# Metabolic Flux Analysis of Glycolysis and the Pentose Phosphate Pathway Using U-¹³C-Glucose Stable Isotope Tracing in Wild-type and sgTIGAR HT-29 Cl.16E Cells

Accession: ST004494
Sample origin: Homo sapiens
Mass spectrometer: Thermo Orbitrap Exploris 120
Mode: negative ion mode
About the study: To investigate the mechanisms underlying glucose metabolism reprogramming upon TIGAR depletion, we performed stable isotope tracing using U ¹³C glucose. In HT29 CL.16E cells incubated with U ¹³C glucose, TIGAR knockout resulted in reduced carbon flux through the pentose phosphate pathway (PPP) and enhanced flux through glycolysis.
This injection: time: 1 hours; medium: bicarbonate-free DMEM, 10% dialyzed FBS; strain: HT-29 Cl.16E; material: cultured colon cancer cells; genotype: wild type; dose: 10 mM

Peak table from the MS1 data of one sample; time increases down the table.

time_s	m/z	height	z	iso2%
348	408.0117	2.4e5	-	-
348	810.9862	2.2e5	-	-
348	789.0050	2.2e5	-	-
348	691.0268	1.3e6	1	-
348	593.0497	1.0e6	1	-
348	545.9810	5.7e5	1	-
348	713.0089	4.0e5	-	-
348	323.0286	3.1e5	-	-
349	136.0243	1.6e6	1	-
349	568.0577	1.3e6	1	-
349	427.9642	3.7e5	-	-
349	547.9233	3.2e5	-	-
349	645.9001	3.1e5	-	-
349	203.0230	3.0e5	-	-
349	525.9410	2.8e5	-	-
349	643.9587	1.9e5	-	-
349	201.0255	1.6e6	-	-
349	111.0088	1.3e6	-	-
349	241.0119	9.7e5	1	-
349	804.0857	5.6e5	-	-
349	659.0400	5.1e5	1	-
349	150.9707	4.6e5	-	-
349	130.0874	4.5e5	-	-
349	448.0041	4.5e5	1	-
349	179.0561	3.0e5	-	-
349	449.9460	2.0e5	-	-
349	119.0171	1.9e5	-	-
349	758.9589	1.9e5	-	-
349	120.9809	1.6e6	-	-
349	508.0125	7.0e5	1	-
349	638.9999	4.5e5	-	-
349	117.0104	1.7e6	-	-
349	637.0579	5.7e5	1	-
349	429.0319	4.4e5	-	-
349	430.0356	4.0e5	-	-
349	88.0404	3.7e5	-	-
349	617.0181	2.1e5	-	-
349	848.0925	2.0e5	-	-
349	828.0540	1.9e5	-	-
349	870.0753	1.9e5	-	-
350	197.0398	7.0e5	-	-
350	118.0138	5.2e5	-	-
350	535.0373	2.1e5	-	-
350	232.0105	1.7e6	1	-
350	158.9254	1.5e6	-	-
350	136.0243	1.4e6	-	-
350	308.0055	1.1e6	1	-
350	730.0770	8.9e5	1	-
350	72.9931	7.7e5	-	-
350	195.0331	7.6e5	-	-
350	377.0336	3.7e5	2	-
350	102.9703	3.0e5	-	-
350	712.0662	2.0e5	-	-
350	274.0085	2.0e5	-	-
350	211.0255	1.9e5	-	-
350	519.0412	1.6e6	1	-
350	501.0307	1.4e6	1	-
350	654.0822	1.3e6	1	-
350	865.1181	1.3e6	1	5
350	443.0462	1.1e6	-	-
350	311.9768	8.9e5	-	-
350	87.0087	5.5e5	-	-
350	195.9921	5.0e5	-	-
350	200.9472	4.9e5	-	-
350	387.9717	3.8e5	-	-
350	523.0125	3.8e5	-	-
350	116.0255	3.8e5	-	-
350	271.9843	3.5e5	-	-
350	614.0893	3.1e5	-	-
350	755.0747	3.0e5	1	-
350	129.0194	2.6e5	-	-
350	948.6537	2.1e5	-	-
350	997.6421	2.1e5	-	-
350	903.1148	2.0e5	-	-
350	70.2337	2.0e5	-	-
350	1008.6328	1.9e5	-	-
351	196.0365	1.0e6	-	-
351	244.9972	6.8e5	-	-
351	963.0947	6.2e5	1	-
351	941.1123	6.0e5	1	-
351	403.0538	3.8e5	-	-
351	194.0298	3.4e5	-	-
351	112.0517	1.4e6	-	-
351	259.0224	8.2e5	1	-
351	752.0596	7.5e5	-	-
351	322.0446	2.7e5	-	-
351	409.9537	2.5e5	-	-
351	265.0426	1.3e6	-	-
351	850.0357	3.4e5	-	-
351	405.9823	3.0e5	-	-
351	676.0642	2.5e5	-	-
351	985.0765	2.4e5	1	-
351	887.1000	2.1e5	-	-
351	424.0490	2.0e5	-	-
351	541.0231	7.3e5	1	-
351	329.9874	7.2e5	-	-
351	774.0415	3.2e5	-	-
351	872.0183	3.1e5	-	-
352	112.0517	1.3e6	-	-
352	351.9693	4.7e5	-	-
